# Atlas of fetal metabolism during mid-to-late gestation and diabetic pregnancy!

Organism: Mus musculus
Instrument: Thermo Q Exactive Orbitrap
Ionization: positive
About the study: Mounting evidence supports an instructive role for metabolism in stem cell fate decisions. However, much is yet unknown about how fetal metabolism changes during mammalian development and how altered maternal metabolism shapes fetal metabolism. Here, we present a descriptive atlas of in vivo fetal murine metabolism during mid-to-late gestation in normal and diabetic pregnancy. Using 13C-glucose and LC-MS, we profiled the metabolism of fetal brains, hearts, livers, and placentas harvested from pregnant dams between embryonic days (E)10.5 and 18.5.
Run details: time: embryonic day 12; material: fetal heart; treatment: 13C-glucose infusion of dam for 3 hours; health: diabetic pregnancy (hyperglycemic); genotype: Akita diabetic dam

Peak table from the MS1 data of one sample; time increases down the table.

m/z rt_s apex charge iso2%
706.705 1140 1.7e4 - -
482.750 1140 1.7e4 - -
424.811 1140 1.5e4 - -
828.644 1140 1.5e4 - -
524.767 1140 1.5e4 - -
144.974 1140 1.4e4 - -
400.767 1140 1.3e4 - -
928.600 1140 1.1e4 - -
582.706 1140 1.0e4 - -
736.672 1140 9.2e3 - -
594.728 1140 8.9e3 - -
250.064 1140 8.7e3 - -
708.705 1140 8.6e3 - -
830.642 1140 8.4e3 - -
675.706 1140 7.9e3 - -
243.980 1143 8.7e4 - -
176.937 1143 1.7e4 - -
806.662 1143 1.2e4 - -
866.598 1143 1.0e4 - -
273.072 1143 9.2e3 - -
200.920 1143 8.7e3 - -
694.681 1143 8.6e3 1 -
668.718 1143 8.2e3 - -
786.652 1143 8.1e3 - -
718.696 1143 8.0e3 - -
676.705 1143 7.8e3 - -
603.714 1143 7.8e3 - -
717.696 1143 7.2e3 - -
277.094 1147 6.4e4 1 13
212.137 1147 1.4e4 - -
746.661 1147 1.1e4 - -
846.617 1147 8.3e3 - -
687.696 1147 7.2e3 - -
595.727 1147 6.4e3 - -
784.615 1147 5.7e3 - -
766.643 1150 1.2e4 - -
645.706 1150 8.1e3 - -
653.692 1150 8.0e3 - -
744.661 1157 2.0e4 - -
684.692 1157 7.0e3 - -
218.102 1157 5.7e3 - -
250.037 1161 8.1e3 - -
290.268 1161 5.1e3 - -
624.723 1164 1.8e4 - -
682.661 1164 8.2e3 - -
562.722 1164 8.1e3 - -
560.724 1167 2.0e4 - -
760.636 1167 1.4e4 - -
610.702 1167 5.1e3 - -
734.669 1167 4.9e3 - -
622.724 1171 4.2e4 - -
638.698 1171 3.0e4 - -
378.784 1171 2.6e4 - -
660.680 1171 2.5e4 1 57
640.697 1171 1.7e4 1 45
478.741 1171 1.6e4 - -
212.115 1171 1.4e4 - -
722.679 1171 1.4e4 - -
440.785 1171 1.2e4 - -
762.634 1171 1.1e4 - -
540.741 1171 1.1e4 - -
370.752 1171 9.1e3 - -
822.636 1171 9.0e3 - -
157.979 1171 8.6e3 - -
860.592 1171 7.8e3 - -
598.680 1171 7.5e3 - -
724.678 1171 6.7e3 - -
568.709 1171 6.5e3 - -
824.634 1171 5.8e3 - -
139.075 1171 5.7e3 - -
798.592 1171 5.6e3 - -
376.786 1174 6.5e4 - -
476.742 1174 3.1e4 - -
538.743 1174 2.3e4 - -
676.653 1174 1.2e4 - -
738.653 1174 1.2e4 - -
576.698 1174 9.6e3 - -
678.652 1174 7.1e3 - -
838.608 1174 6.6e3 - -
776.609 1174 5.9e3 - -
108.081 1174 4.5e3 - -
414.743 1177 1.4e4 - -
418.755 1177 9.1e3 - -
198.007 1177 7.3e3 - -
118.100 1177 6.6e3 - -
254.864 1181 2.3e4 - -
336.809 1181 1.7e4 - -
234.865 1181 1.2e4 - -
372.777 1181 9.9e3 - -
520.693 1181 8.8e3 - -
376.801 1181 6.8e3 - -
172.919 1185 2.8e4 - -
250.843 1185 2.4e4 - -
332.788 1185 1.2e4 - -
438.749 1185 1.1e4 - -
290.831 1185 1.0e4 - -
387.962 1185 9.3e3 - -
454.724 1185 8.6e3 - -
402.781 1185 8.3e3 - -
284.294 1185 6.6e3 - -
228.885 1185 6.0e3 - -
256.862 1185 5.9e3 - -
156.980 1185 5.2e3 - -
205.118 1185 4.6e3 - -
194.876 1188 2.7e4 - -
320.836 1188 1.7e4 - -
316.814 1188 1.6e4 - -
274.857 1188 1.5e4 - -
216.909 1188 1.5e4 - -
212.851 1188 1.5e4 - -
356.803 1188 1.3e4 - -
332.841 1188 7.6e3 - -
236.863 1188 7.1e3 - -
260.898 1188 6.9e3 - -
235.902 1188 6.4e3 - -
81.017 1188 6.2e3 - -
342.169 1188 4.9e3 - -
118.091 1188 4.4e3 - -
238.890 1191 2.8e4 - -
218.891 1191 2.4e4 - -
152.920 1191 2.0e4 - -
174.895 1191 1.5e4 - -
371.988 1191 9.2e3 - -
360.828 1191 8.1e3 - -
422.775 1191 7.9e3 - -
516.841 1191 7.7e3 - -
282.880 1191 7.5e3 - -
250.896 1191 7.4e3 - -
234.833 1191 5.6e3 - -
154.918 1191 4.8e3 - -
137.980 1195 1.8e4 - -
212.052 1195 1.7e4 - -
258.883 1195 1.6e4 - -
196.878 1195 1.5e4 - -
244.924 1195 9.6e3 - -
212.911 1195 7.6e3 - -
220.889 1195 7.2e3 - -
461.137 1195 6.2e3 - -
574.802 1195 4.8e3 - -
156.945 1198 3.1e4 - -
234.869 1198 3.0e4 - -
142.026 1198 2.3e4 - -
153.957 1198 1.9e4 - -
300.840 1198 1.6e4 - -
196.938 1198 8.4e3 - -
304.862 1198 8.2e3 - -
316.867 1198 8.0e3 - -
182.949 1198 7.7e3 - -
350.847 1198 7.6e3 - -
112.931 1198 7.3e3 - -
406.801 1198 6.5e3 - -
394.844 1198 5.9e3 - -
447.345 1198 5.7e3 - -
412.847 1198 5.1e3 - -
184.920 1202 6.8e4 - -
209.068 1202 6.1e4 1 -
222.917 1202 2.2e4 - -
136.946 1202 1.9e4 - -
158.922 1202 1.7e4 - -
200.935 1202 1.2e4 - -
312.891 1202 1.1e4 - -
234.922 1202 1.1e4 - -
211.957 1202 9.1e3 - -
356.014 1202 8.3e3 - -
312.024 1202 8.0e3 - -
289.933 1202 7.7e3 - -
290.909 1202 7.2e3 - -
377.996 1202 5.8e3 - -
186.918 1202 5.3e3 - -
212.940 1202 4.9e3 - -
290.883 1202 4.8e3 - -
322.902 1202 4.7e3 - -
212.128 1205 5.9e4 - -
212.011 1205 4.3e4 - -
202.917 1205 2.9e4 - -
272.032 1205 2.7e4 - -
178.903 1205 2.6e4 - -
250.891 1205 1.8e4 - -
180.904 1205 1.7e4 - -
284.866 1205 1.5e4 - -
266.906 1205 1.0e4 - -
500.868 1205 9.9e3 - -
235.956 1205 8.8e3 - -
278.912 1205 7.6e3 - -
356.888 1205 7.2e3 - -
228.909 1205 6.7e3 - -
204.915 1205 6.6e3 - -
300.893 1205 6.3e3 - -
334.873 1205 6.1e3 - -
152.923 1205 5.8e3 - -
296.884 1205 5.5e3 - -
218.895 1209 3.7e4 - -
219.929 1209 1.7e4 - -
242.910 1209 1.6e4 - -
308.881 1209 9.3e3 - -
312.899 1209 7.7e3 - -
378.871 1209 6.7e3 - -
225.122 1209 5.4e3 - -
218.041 1209 5.1e3 - -
110.060 1209 4.7e3 - -
277.198 1209 4.6e3 - -
232.190 1209 4.0e3 - -
175.119 1212 5.4e3 - -
147.076 1212 5.3e3 - -
276.885 1212 4.3e3 - -
171.088 1212 3.9e3 - -
232.117 1216 6.0e3 - -
99.055 1216 5.8e3 - -
212.068 1219 1.1e4 - -
180.101 1219 4.3e3 - -
212.126 1223 5.2e4 - -
234.917 1223 1.2e4 - -
422.862 1223 5.0e3 - -
128.953 1226 1.1e5 - -
212.074 1226 2.2e4 - -
206.943 1226 2.0e4 - -
484.894 1226 1.3e4 - -
162.070 1226 7.6e3 - -
284.919 1226 6.1e3 - -
328.909 1226 5.9e3 - -
212.046 1226 5.1e3 - -
168.946 1230 5.3e4 - -
142.948 1230 3.7e4 - -
218.948 1230 2.8e4 - -
228.950 1230 1.9e4 - -
296.917 1230 8.2e3 - -
264.933 1230 7.3e3 - -
224.941 1230 5.4e3 - -
226.904 1230 4.7e3 - -
122.970 1230 4.6e3 - -
212.176 1233 4.9e4 - -
164.930 1233 2.4e4 - -
226.936 1233 2.1e4 - -
106.972 1233 6.9e3 - -
186.911 1233 6.8e3 - -
181.122 1233 5.0e3 - -
220.937 1233 3.9e3 - -
212.116 1237 2.0e4 - -
184.961 1237 1.5e4 - -
250.932 1237 1.2e4 - -
321.911 1237 7.1e3 - -
198.148 1237 5.7e3 - -
240.943 1237 5.5e3 - -
189.123 1237 4.2e3 - -
193.143 1237 4.2e3 - -
335.156 1237 4.1e3 - -
138.070 1237 3.8e3 - -
140.971 1240 5.2e4 - -
180.964 1240 1.4e4 - -
212.069 1240 1.3e4 - -
188.941 1240 7.3e3 - -
201.123 1240 5.0e3 - -
151.086 1240 4.8e3 - -
118.051 1240 4.7e3 - -
211.169 1240 4.1e3 - -
91.054 1240 3.9e3 - -
198.961 1244 1.3e4 - -
102.013 1244 6.8e3 - -
240.918 1244 5.4e3 - -
175.107 1244 4.3e3 - -
83.061 1244 3.9e3 - -
144.043 1247 5.5e3 - -
352.045 1247 5.4e3 - -
239.932 1251 8.4e3 - -
145.097 1251 5.7e3 - -
380.020 1251 4.9e3 - -
94.065 1251 4.6e3 - -
220.924 1251 4.4e3 - -
212.063 1254 5.9e4 - -
212.011 1254 4.8e4 - -
187.107 1254 4.9e3 - -
161.050 1254 4.8e3 - -
172.109 1254 4.1e3 - -
150.026 1254 4.0e3 - -
143.039 1258 1.1e5 - -
212.179 1258 3.7e4 1 -
200.950 1258 8.4e3 - -
406.886 1258 8.1e3 - -
300.909 1258 5.7e3 - -
123.007 1258 4.3e3 - -
140.021 1265 6.7e3 - -
263.960 1265 6.6e3 - -
155.990 1265 5.2e3 - -
238.897 1265 4.7e3 - -
143.030 1265 4.5e3 - -
280.911 1268 8.6e3 - -
147.112 1268 5.8e3 - -
135.080 1268 4.9e3 - -
164.136 1268 3.7e3 - -
212.103 1272 5.2e4 - -
219.982 1272 3.8e4 - -
142.005 1272 3.6e4 - -
212.136 1272 2.6e4 - -
340.914 1272 1.5e4 - -
165.067 1272 1.1e4 - -
362.897 1272 1.0e4 - -
180.002 1272 9.5e3 - -
118.006 1272 8.6e3 - -
306.927 1272 8.5e3 - -
124.041 1272 7.7e3 - -
171.088 1272 6.0e3 - -
384.904 1272 6.0e3 - -
156.990 1272 5.9e3 - -
84.045 1272 5.2e3 - -
205.118 1275 5.7e3 - -
334.047 1275 5.1e3 - -
275.940 1275 4.5e3 - -
178.986 1275 3.8e3 - -
180.086 1279 5.7e3 - -
341.936 1279 4.4e3 - -
212.047 1282 5.4e3 - -
214.939 1286 8.6e3 - -
342.169 1286 4.8e3 - -
137.096 1286 3.8e3 - -
222.946 1289 8.0e3 - -
195.982 1292 3.7e4 - -
247.982 1292 1.4e4 - -
294.055 1292 1.1e4 - -
223.986 1292 4.6e3 - -
124.041 1296 6.3e3 - -
172.110 1296 4.4e3 - -
212.010 1299 3.9e4 - -
199.995 1299 2.5e4 - -
216.195 1299 3.7e3 - -
314.178 1299 3.7e3 - -
197.016 1303 5.9e4 - -
212.074 1303 2.3e4 - -
212.111 1303 1.3e4 - -
125.038 1303 8.3e3 - -
297.701 1303 5.1e3 - -
274.905 1303 5.1e3 - -
118.120 1303 4.3e3 - -
137.980 1303 4.2e3 - -
273.959 1306 3.4e4 - -
163.029 1306 1.5e4 - -
145.018 1306 1.4e4 - -
196.966 1306 1.3e4 - -
157.028 1306 1.3e4 - -
245.019 1306 8.8e3 - -
168.043 1306 8.1e3 - -
278.927 1306 7.9e3 - -
148.096 1306 7.1e3 - -
101.060 1306 6.1e3 - -
258.928 1306 4.9e3 - -
222.920 1306 4.5e3 - -
308.884 1306 4.1e3 - -
129.066 1306 4.0e3 - -
212.178 1310 4.5e4 - -
218.984 1310 9.9e3 - -
223.954 1310 7.8e3 - -
274.958 1310 5.4e3 - -
180.101 1310 4.4e3 - -
84.045 1310 4.0e3 - -
189.123 1310 3.9e3 - -
212.126 1313 5.3e4 - -
212.139 1313 1.9e4 - -
260.997 1313 1.3e4 - -
262.938 1313 1.1e4 - -
281.945 1313 7.2e3 - -
223.050 1313 7.0e3 - -
165.070 1313 6.4e3 - -
337.939 1313 5.6e3 - -
174.947 1313 5.2e3 - -
118.050 1313 5.1e3 - -
139.075 1313 5.0e3 - -
161.998 1313 4.9e3 - -
99.056 1313 4.8e3 - -
281.970 1313 4.6e3 - -
198.016 1313 4.3e3 - -
212.014 1317 4.5e4 - -
198.000 1317 2.5e4 - -
139.029 1317 8.6e3 - -
199.979 1317 8.6e3 - -
253.966 1317 6.2e3 - -
143.030 1317 4.3e3 - -
100.040 1317 4.2e3 - -
212.118 1320 1.8e4 - -
174.013 1320 9.3e3 - -
175.990 1320 6.9e3 - -
134.081 1320 5.7e3 - -
191.027 1320 4.8e3 - -
240.942 1320 4.5e3 - -
447.345 1320 4.2e3 - -
254.063 1324 8.2e3 - -
359.920 1324 6.7e3 - -
217.006 1324 5.7e3 - -
372.032 1324 4.2e3 - -
222.914 1324 3.9e3 - -
203.993 1327 7.7e3 - -
304.986 1327 7.5e3 - -
378.899 1327 5.1e3 - -
108.081 1327 4.4e3 - -
244.940 1327 4.3e3 - -
206.138 1327 4.3e3 - -
164.049 1327 4.1e3 - -
319.929 1327 3.5e3 - -
174.001 1330 2.0e4 - -
203.006 1330 9.4e3 - -
124.041 1330 7.1e3 - -
88.058 1330 6.4e3 - -
